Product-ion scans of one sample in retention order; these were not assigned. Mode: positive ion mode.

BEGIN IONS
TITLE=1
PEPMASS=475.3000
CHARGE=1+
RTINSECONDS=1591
213.031 4
251.046 14
269.093 6
307.109 68
338.224 6
363.171 100
374.274 4
418.217 4
419.233 58
428.322 8
END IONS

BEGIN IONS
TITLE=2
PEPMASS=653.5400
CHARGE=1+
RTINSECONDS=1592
157.039 16
184.028 29
185.064 18
341.273 90
342.293 100
343.309 23
367.277 36
368.260 24
597.391 24
635.521 26
END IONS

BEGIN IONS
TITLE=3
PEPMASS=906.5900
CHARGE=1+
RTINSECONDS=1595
624.629 17
646.538 33
648.743 12
847.128 14
850.667 12
870.864 11
877.650 14
888.747 100
889.651 30
902.319 22
END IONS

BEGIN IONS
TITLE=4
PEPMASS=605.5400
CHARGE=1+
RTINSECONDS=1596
247.207 19
248.211 14
265.223 100
266.226 55
267.232 28
321.258 21
322.271 15
530.547 15
531.544 18
587.488 17
END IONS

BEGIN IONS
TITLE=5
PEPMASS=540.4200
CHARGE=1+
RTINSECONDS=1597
270.279 79
271.282 16
288.290 10
296.193 6
358.222 6
466.352 6
484.363 41
521.439 22
522.409 12
540.420 100
END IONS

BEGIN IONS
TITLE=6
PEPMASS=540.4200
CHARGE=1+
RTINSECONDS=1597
270.237 73
271.249 22
288.248 15
344.239 9
358.276 7
466.336 10
484.372 100
521.457 58
522.429 79
523.418 20
END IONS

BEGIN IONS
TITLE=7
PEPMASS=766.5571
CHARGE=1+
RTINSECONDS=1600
184.006 100
493.459 29
495.479 84
509.554 18
521.589 40
523.555 32
625.510 59
706.574 18
748.612 68
749.706 48
END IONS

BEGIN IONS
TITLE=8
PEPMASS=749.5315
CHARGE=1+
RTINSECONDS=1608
184.017 91
185.067 10
550.522 25
563.609 11
564.526 96
577.608 17
713.517 25
719.428 100
731.545 86
732.568 17
END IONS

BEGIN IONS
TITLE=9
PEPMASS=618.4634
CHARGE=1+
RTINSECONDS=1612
363.253 9
455.395 19
520.590 14
531.324 48
562.294 13
582.657 14
583.423 23
599.563 13
600.502 100
601.404 52
END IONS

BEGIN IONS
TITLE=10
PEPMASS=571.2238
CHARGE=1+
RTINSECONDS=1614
197.130 17
311.241 3
339.994 11
514.365 8
515.328 16
535.402 3
552.456 9
554.025 100
554.742 2
562.939 3
END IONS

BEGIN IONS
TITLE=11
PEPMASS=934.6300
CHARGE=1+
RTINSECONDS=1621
283.047 16
652.572 6
673.585 18
674.629 100
692.569 5
878.596 5
899.820 4
905.719 4
916.635 21
917.704 4
END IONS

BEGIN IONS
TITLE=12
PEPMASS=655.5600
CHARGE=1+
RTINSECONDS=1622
171.088 39
185.115 37
201.134 37
213.128 36
341.310 98
342.289 100
369.294 77
370.295 98
599.406 59
637.516 70
END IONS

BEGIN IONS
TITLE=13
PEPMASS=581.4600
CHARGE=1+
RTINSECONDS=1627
259.169 7
270.279 62
271.282 33
281.138 3
337.200 4
379.267 4
517.444 3
562.444 2
563.449 7
581.460 100
END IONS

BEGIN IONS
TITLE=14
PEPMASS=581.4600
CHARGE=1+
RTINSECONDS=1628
270.273 81
271.263 57
378.260 11
379.273 20
517.490 27
525.274 36
547.502 12
548.493 100
562.512 11
563.491 56
END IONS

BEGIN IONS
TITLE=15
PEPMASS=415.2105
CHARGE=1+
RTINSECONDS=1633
119.036 100
126.988 7
133.003 5
277.060 7
288.248 8
295.085 25
358.223 6
359.206 6
396.353 21
397.317 36
END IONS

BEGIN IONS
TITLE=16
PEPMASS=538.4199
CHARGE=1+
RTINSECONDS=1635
270.238 61
271.196 4
283.274 6
288.256 31
295.137 13
356.206 6
467.459 7
519.574 11
520.424 100
521.409 26
END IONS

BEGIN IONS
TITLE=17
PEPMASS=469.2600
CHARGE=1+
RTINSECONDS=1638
363.206 8
397.307 4
399.182 21
433.284 69
469.260 100
END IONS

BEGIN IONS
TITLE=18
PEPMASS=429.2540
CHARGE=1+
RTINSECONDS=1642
298.311 2
309.279 2
317.130 11
341.018 1
359.029 2
373.192 54
429.255 100
END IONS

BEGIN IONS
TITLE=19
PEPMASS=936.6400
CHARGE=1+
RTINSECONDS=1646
203.055 12
265.007 9
282.810 7
283.019 100
284.021 10
372.269 7
381.823 6
569.267 7
730.393 8
885.734 7
END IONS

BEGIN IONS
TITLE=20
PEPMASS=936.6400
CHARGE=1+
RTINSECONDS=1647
282.972 27
675.579 15
676.595 100
694.461 29
695.417 30
733.498 30
750.503 59
751.466 92
807.514 23
901.654 19
END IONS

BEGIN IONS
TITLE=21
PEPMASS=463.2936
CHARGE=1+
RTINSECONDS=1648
218.128 1
268.142 1
327.229 3
363.206 35
409.307 1
427.318 38
433.284 3
445.284 2
463.294 100
END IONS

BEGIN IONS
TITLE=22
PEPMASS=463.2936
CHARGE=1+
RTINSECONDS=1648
363.172 68
407.230 10
427.321 100
428.160 3
433.290 9
445.342 20
446.227 4
END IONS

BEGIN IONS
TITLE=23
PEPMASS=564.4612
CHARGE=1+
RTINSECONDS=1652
265.127 2
270.283 100
271.277 2
321.198 23
332.323 3
382.362 3
458.185 4
508.500 4
546.502 74
547.482 7
END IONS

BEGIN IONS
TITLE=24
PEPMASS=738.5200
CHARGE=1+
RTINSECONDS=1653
184.073 100
185.077 25
186.078 11
END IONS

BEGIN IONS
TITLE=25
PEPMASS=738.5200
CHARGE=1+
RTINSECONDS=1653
184.005 100
184.990 28
185.990 15
265.264 2
378.288 4
597.587 7
640.583 3
682.502 5
720.479 11
721.504 4
END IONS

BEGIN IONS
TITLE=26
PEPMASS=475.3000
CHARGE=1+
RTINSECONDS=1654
251.046 10
306.132 8
307.109 59
361.193 9
362.196 61
363.171 100
363.196 93
418.261 8
419.226 26
419.270 24
END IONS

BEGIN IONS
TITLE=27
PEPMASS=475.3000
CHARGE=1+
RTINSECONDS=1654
362.218 2
363.176 11
418.302 12
419.257 100
END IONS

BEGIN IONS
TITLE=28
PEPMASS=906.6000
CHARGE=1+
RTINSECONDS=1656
283.108 41
605.654 29
646.573 100
650.573 68
772.670 21
819.676 39
832.810 20
871.419 27
888.738 95
889.597 80
END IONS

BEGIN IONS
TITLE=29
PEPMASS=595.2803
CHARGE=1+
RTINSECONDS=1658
239.161 35
321.981 27
370.985 2
539.338 5
576.606 4
578.167 100
END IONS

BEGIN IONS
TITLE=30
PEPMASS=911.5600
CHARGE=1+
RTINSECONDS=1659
282.952 45
627.363 2
629.568 23
649.551 3
650.573 5
651.543 100
652.162 4
669.561 5
END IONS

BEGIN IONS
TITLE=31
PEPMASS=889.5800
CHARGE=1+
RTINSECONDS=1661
341.313 3
345.256 7
505.322 5
583.459 2
605.382 3
627.586 5
628.601 11
629.586 100
630.454 3
871.658 12
END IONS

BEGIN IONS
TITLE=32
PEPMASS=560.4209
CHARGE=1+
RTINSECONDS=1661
397.397 6
473.307 7
500.547 6
501.450 6
504.347 62
514.454 11
525.542 10
530.444 15
542.490 100
543.484 40
END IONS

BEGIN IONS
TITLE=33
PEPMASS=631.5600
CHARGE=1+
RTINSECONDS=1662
267.213 23
268.221 19
289.221 24
290.216 24
342.312 26
345.272 70
346.266 100
347.256 21
556.534 23
631.564 42
END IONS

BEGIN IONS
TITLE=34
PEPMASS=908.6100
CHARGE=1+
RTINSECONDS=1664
283.139 14
287.153 10
626.771 12
628.672 17
648.583 100
650.618 62
849.685 10
879.599 12
890.657 44
891.654 13
END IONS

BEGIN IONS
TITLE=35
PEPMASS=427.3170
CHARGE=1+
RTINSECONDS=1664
315.186 2
324.322 3
327.211 100
345.211 7
370.254 3
371.219 15
381.296 3
397.294 15
409.312 30
410.302 3
END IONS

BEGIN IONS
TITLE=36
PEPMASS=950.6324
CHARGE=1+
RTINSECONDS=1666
597.277 9
653.296 32
691.403 9
708.715 10
709.399 88
747.459 21
765.406 100
803.505 10
821.420 11
859.631 5
END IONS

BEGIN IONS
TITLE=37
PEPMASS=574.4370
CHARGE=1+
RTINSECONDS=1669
298.305 38
319.170 54
375.160 20
411.309 38
427.412 36
455.325 21
518.323 70
539.450 48
556.432 100
557.404 60
END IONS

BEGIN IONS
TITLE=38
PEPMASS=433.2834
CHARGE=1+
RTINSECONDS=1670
98.984 2
265.061 1
315.229 2
321.124 7
327.229 4
363.205 27
376.175 1
377.187 11
397.307 33
433.283 100
END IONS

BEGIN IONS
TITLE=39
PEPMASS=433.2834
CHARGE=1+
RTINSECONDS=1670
320.945 4
322.920 2
363.212 60
376.265 5
377.203 100
397.307 36
415.329 9
416.375 3
END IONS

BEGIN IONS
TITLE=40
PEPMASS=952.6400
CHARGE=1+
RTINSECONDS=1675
654.350 24
655.379 21
692.529 26
709.555 13
710.445 62
711.426 91
749.508 31
766.538 64
767.461 100
823.567 13
END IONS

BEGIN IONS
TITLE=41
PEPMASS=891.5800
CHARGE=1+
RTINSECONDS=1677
539.275 27
611.304 19
629.580 21
630.573 30
631.575 100
819.686 11
835.510 11
862.577 27
873.631 66
874.615 13
END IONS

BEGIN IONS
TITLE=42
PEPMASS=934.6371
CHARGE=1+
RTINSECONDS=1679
286.940 8
527.369 10
674.566 12
693.304 31
731.457 30
749.421 100
787.515 15
805.612 18
861.472 8
899.636 13
END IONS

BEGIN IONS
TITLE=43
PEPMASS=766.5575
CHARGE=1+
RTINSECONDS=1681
184.005 100
493.464 25
495.461 79
521.527 44
523.556 37
581.600 34
625.554 88
707.601 29
748.553 100
749.520 63
END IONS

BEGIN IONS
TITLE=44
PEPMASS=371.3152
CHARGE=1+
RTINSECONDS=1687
111.021 4
129.000 25
147.005 26
171.090 4
226.215 11
241.092 31
259.154 100
315.178 30
353.273 14
354.998 21
END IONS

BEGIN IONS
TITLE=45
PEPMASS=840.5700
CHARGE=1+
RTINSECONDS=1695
184.043 2
620.508 2
629.672 7
653.577 11
654.611 16
655.610 100
660.436 6
804.672 3
822.632 13
END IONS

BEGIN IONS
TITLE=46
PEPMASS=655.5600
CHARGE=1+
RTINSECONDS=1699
203.125 30
267.228 27
297.206 27
315.252 26
341.263 90
342.276 32
371.296 94
599.376 47
637.650 57
638.338 100
END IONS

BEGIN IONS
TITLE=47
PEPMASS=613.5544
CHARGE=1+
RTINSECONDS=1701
203.119 38
269.176 100
271.213 17
287.272 26
309.274 25
327.260 87
381.293 17
557.331 71
595.379 48
596.304 28
END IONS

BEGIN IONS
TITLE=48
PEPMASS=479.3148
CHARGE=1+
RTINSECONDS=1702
237.135 5
255.219 6
293.091 4
316.281 4
423.231 100
424.214 3
433.312 4
443.326 4
460.467 5
461.344 19
END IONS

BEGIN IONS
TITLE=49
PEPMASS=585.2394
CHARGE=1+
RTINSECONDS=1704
211.198 27
340.027 17
529.386 3
566.487 3
568.177 100
END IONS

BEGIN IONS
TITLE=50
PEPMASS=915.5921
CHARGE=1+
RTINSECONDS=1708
297.231 2
299.038 2
341.343 6
371.321 13
654.752 5
655.595 100
656.240 2
879.498 3
897.580 15
END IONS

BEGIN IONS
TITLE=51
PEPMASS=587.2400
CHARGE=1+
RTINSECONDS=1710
211.172 22
212.211 6
213.193 7
339.980 5
341.082 4
341.975 13
568.358 3
569.551 20
570.238 100
570.889 2
END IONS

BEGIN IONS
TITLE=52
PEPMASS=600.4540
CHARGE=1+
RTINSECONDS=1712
269.191 8
270.205 8
313.236 100
314.239 55
327.285 8
453.433 7
543.389 27
544.363 80
582.357 41
583.449 40
END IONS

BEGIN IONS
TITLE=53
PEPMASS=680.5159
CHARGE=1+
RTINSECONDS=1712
182.190 33
184.073 100
185.078 6
185.153 18
239.771 6
270.278 14
452.665 6
491.358 6
503.676 6
644.798 5
END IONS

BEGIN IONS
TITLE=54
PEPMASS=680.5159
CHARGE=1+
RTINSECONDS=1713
182.144 100
183.941 15
185.060 5
270.315 6
364.313 8
624.420 27
645.139 10
662.551 54
663.600 20
671.555 6
END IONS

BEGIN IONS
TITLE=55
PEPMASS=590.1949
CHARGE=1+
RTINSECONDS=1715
298.270 14
307.242 6
449.392 17
530.526 10
531.371 10
533.331 8
554.467 11
571.494 28
572.499 48
573.400 100
END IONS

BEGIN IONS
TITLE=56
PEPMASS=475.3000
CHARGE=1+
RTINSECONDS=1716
251.046 42
270.279 51
291.115 17
307.109 100
311.294 16
347.177 13
363.171 84
404.206 19
419.233 56
460.269 39
END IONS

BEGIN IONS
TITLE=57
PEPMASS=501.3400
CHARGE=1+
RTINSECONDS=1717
443.329 13
444.312 100
445.288 81
END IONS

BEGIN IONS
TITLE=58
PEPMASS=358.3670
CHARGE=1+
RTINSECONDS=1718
180.051 10
181.109 21
182.094 13
193.101 15
301.200 31
302.167 100
303.104 14
312.255 15
340.329 95
341.218 71
END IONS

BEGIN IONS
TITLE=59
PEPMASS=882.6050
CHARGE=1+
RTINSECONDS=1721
184.067 11
283.097 15
544.369 22
572.566 11
622.521 60
627.684 18
795.564 100
847.419 12
864.466 80
865.318 15
END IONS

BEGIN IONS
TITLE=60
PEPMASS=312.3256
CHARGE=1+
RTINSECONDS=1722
192.211 14
242.150 8
255.158 13
256.189 20
270.227 8
276.257 16
277.229 11
284.299 11
294.242 100
295.208 38
END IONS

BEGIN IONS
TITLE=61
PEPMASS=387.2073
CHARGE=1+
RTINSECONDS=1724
275.083 14
331.146 93
349.216 3
387.208 100
END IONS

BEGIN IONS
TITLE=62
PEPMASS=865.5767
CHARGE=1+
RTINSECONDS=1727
491.585 27
566.647 15
605.675 23
654.618 100
680.579 79
764.546 17
806.691 16
829.631 16
847.689 97
848.717 19
END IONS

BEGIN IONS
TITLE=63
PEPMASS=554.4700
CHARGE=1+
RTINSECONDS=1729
195.138 3
196.141 2
281.174 1
282.178 1
298.310 5
299.314 6
300.316 4
535.455 3
536.458 13
554.469 100
END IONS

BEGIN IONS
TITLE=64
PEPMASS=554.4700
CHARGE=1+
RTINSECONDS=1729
281.120 2
282.161 2
298.289 15
299.275 19
300.298 9
498.436 13
535.494 44
536.492 74
537.513 3
554.474 100
END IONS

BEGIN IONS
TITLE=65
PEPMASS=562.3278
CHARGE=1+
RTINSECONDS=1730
206.138 24
252.154 46
270.257 19
311.150 22
328.181 59
503.370 35
506.323 72
516.377 100
544.470 77
545.415 20
END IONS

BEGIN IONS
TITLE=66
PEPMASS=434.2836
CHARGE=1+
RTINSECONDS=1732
313.301 4
315.228 8
327.228 18
328.231 5
351.206 13
363.205 24
364.206 6
397.307 87
398.309 39
434.286 100
END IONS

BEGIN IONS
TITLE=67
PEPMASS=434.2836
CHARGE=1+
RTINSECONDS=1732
311.247 31
363.169 69
364.273 21
377.276 25
378.247 36
397.303 100
398.295 50
415.331 42
416.321 83
417.278 46
END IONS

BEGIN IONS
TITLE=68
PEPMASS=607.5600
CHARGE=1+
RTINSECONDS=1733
248.206 16
265.215 80
266.210 81
267.209 45
268.219 30
322.257 20
532.535 21
551.364 45
589.481 52
607.563 100
END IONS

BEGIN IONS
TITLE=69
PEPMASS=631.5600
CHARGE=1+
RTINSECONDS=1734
271.206 7
272.221 8
341.292 69
342.287 100
343.290 34
345.271 8
346.267 11
347.266 5
613.337 11
614.368 6
END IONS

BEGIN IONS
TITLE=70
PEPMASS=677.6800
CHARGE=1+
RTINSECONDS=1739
184.006 19
184.992 3
322.282 4
338.311 49
339.324 100
340.319 56
603.420 3
621.398 10
659.538 8
660.608 6
END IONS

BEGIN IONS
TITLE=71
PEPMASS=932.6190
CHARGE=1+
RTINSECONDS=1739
286.953 100
287.980 22
525.338 32
635.440 21
672.679 16
691.460 40
747.427 16
897.636 21
914.834 92
915.948 14
END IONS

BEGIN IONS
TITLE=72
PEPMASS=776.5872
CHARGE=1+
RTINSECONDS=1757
183.997 80
184.842 2
577.553 54
591.543 100
758.586 72
END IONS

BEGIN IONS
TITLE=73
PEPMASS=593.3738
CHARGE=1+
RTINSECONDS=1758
298.245 29
459.258 12
519.251 16
536.402 15
537.420 79
547.558 30
574.686 20
575.524 100
576.419 16
585.070 25
END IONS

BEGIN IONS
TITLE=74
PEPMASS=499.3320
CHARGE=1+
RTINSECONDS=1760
331.146 5
387.208 42
443.271 100
499.333 91
END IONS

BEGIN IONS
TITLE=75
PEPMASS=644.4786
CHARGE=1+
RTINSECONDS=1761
132.063 72
191.104 31
285.223 32
341.256 72
359.264 100
360.307 32
585.428 30
609.450 40
626.557 59
627.515 69
END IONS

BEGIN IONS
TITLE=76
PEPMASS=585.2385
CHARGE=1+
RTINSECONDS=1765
211.137 26
297.249 8
298.277 10
339.970 22
374.345 7
529.358 35
548.670 7
566.495 17
567.604 44
568.257 100
END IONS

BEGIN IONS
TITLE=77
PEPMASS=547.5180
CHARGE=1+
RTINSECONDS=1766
209.247 2
210.156 100
227.183 34
505.330 2
512.512 3
529.544 4
530.511 82
531.175 4
END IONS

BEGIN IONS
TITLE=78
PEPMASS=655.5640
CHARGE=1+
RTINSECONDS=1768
203.098 35
267.202 26
297.229 30
341.278 100
369.323 79
371.295 98
599.368 88
637.487 52
638.320 69
655.561 70
END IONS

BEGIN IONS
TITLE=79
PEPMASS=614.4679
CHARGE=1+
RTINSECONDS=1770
269.222 31
327.281 60
328.282 28
481.304 28
551.334 17
558.363 35
579.425 39
595.841 29
596.517 77
597.413 100
END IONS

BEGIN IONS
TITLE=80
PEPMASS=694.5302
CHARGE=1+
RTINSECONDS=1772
182.106 100
184.006 66
309.305 22
311.327 17
319.331 24
337.265 59
638.450 21
676.493 31
677.576 10
694.534 20
END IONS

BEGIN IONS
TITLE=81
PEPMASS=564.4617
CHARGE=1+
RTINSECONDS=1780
265.126 8
267.255 3
270.266 100
298.298 3
316.315 32
332.321 7
423.406 4
508.414 27
546.463 31
547.386 4
END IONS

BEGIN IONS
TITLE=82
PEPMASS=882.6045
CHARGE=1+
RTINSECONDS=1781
184.128 15
283.068 9
622.637 53
625.507 9
627.584 12
795.552 79
822.854 10
847.477 10
864.614 100
865.847 25
END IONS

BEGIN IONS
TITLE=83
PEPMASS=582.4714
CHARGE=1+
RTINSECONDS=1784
298.299 64
311.162 4
316.305 58
354.301 5
372.312 100
373.308 61
456.412 6
526.341 7
564.518 62
565.498 8
END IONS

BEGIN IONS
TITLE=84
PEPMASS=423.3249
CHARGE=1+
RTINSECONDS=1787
311.167 3
339.289 3
357.416 2
367.291 55
387.273 2
395.312 7
405.334 25
406.349 4
408.311 38
423.330 100
END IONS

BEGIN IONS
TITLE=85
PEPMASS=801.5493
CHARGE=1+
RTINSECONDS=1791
184.005 13
203.086 7
219.114 100
580.398 4
620.459 5
621.439 4
728.460 7
782.570 7
783.753 19
784.544 25
END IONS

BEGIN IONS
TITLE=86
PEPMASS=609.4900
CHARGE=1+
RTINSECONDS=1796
114.868 3
228.225 3
237.110 4
298.311 100
299.313 24
337.203 6
382.792 3
589.084 3
590.478 6
609.492 72
END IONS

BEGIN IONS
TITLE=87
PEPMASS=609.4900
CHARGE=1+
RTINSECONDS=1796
298.278 100
299.263 26
337.155 5
371.011 3
553.354 5
590.514 19
591.505 13
609.498 24
END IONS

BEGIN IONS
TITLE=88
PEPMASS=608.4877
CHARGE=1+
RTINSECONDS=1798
298.295 100
299.309 8
337.186 5
552.373 5
553.405 2
590.475 25
591.556 6
END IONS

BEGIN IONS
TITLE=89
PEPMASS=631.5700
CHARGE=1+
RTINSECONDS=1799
267.238 20
273.230 20
291.249 34
341.307 100
342.299 32
343.287 12
347.299 51
557.560 18
575.506 9
613.518 16
END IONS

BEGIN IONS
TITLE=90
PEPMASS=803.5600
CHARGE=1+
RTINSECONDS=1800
184.031 18
219.157 47
220.154 42
221.166 9
603.579 11
604.598 100
618.621 26
784.724 5
785.667 45
786.595 34
END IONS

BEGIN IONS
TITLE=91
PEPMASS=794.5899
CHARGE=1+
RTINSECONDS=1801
183.969 96
408.297 24
436.302 30
521.401 50
523.444 100
549.482 49
653.523 37
735.577 29
776.510 67
777.545 26
END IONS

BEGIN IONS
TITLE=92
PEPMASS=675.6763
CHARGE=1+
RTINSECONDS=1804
100.021 4
163.112 5
184.073 100
241.268 4
301.260 4
560.404 4
600.927 4
641.770 4
END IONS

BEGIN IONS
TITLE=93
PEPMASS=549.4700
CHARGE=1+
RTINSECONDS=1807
95.086 1
219.174 11
220.178 6
270.279 31
271.282 24
288.289 1
305.211 2
306.214 2
493.409 1
549.471 100
END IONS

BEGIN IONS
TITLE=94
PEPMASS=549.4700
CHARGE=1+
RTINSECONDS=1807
219.142 21
220.143 15
270.251 100
271.263 95
305.163 10
306.183 8
313.218 10
492.568 4
493.346 44
531.444 13
END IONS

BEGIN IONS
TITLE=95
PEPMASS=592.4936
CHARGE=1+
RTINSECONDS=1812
265.171 4
298.279 100
299.277 3
316.279 2
321.183 17
574.511 43
575.440 4
END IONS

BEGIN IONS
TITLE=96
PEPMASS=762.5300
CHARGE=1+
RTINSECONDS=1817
183.986 12
577.538 100
744.598 30
END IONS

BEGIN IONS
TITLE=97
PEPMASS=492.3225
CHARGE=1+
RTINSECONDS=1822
210.129 3
270.265 9
286.232 34
288.332 6
435.383 5
436.261 24
456.403 4
473.442 6
474.404 33
475.315 100
END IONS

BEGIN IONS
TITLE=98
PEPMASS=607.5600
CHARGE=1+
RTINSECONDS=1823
265.208 12
266.211 11
267.198 7
268.240 5
298.260 12
495.275 13
515.324 7
551.357 100
589.491 4
607.564 15
END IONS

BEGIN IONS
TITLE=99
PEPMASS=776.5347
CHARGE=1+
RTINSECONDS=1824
184.003 17
577.543 55
591.554 100
758.578 18
END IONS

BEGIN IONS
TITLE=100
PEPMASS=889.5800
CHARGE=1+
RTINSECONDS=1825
184.073 24
236.029 5
255.229 6
283.018 100
284.022 32
285.023 24
385.274 4
407.257 7
505.232 8
607.557 16
END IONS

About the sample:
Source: Homo sapiens
Acquired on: LTQ Orbitrap Velos
Preparation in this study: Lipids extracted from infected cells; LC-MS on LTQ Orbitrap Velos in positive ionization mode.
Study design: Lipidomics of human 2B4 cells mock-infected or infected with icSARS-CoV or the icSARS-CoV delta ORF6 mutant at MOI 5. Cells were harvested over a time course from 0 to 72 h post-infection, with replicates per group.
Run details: time: 12 h post-infection; treatment: mock infection; dose: MOI 5; strain: 2B4; material: cells; method: lipidomics, positive ionization, LTQ Orbitrap Velos
Dataset: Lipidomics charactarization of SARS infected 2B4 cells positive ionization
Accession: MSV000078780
